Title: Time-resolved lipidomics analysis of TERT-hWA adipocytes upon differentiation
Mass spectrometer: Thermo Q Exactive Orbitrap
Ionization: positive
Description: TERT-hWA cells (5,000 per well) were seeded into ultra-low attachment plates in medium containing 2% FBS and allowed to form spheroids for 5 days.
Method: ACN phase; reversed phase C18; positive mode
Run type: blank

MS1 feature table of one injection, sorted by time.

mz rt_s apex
281.1653 1680 1.3e5
285.1693 1680 7.4e4
258.1705 1680 7.3e4
377.2691 1680 6.6e4
268.1993 1680 5.6e4
670.8380 1680 4.8e4
380.2800 1682 1.2e5
276.2175 1682 6.7e4
287.9619 1685 1.1e5
400.2976 1685 7.6e4
456.8474 1685 7.3e4
386.9191 1685 6.9e4
295.1900 1685 6.7e4
493.4452 1685 5.9e4
332.2068 1688 1.3e5
264.9102 1688 8.3e4
359.8593 1688 6.7e4
289.1776 1688 6.2e4
334.2954 1688 5.4e4
284.3315 1688 4.9e4
641.8384 1688 4.9e4
269.1750 1690 1.2e5
368.2925 1690 8.5e4
328.2485 1690 5.3e4
322.2957 1690 5.1e4
283.2261 1693 8.1e4
402.3582 1693 5.4e4
308.1709 1693 5.4e4
389.2687 1693 5.1e4
420.2602 1696 7.5e4
364.1754 1696 4.9e4
332.0059 1698 1.1e5
283.1902 1698 8.1e4
563.3710 1698 6.9e4
626.8450 1698 4.8e4
586.4537 1698 4.6e4
594.6023 1698 4.5e4
355.2820 1701 6.6e4
319.2846 1703 6.2e4
336.2384 1703 5.6e4
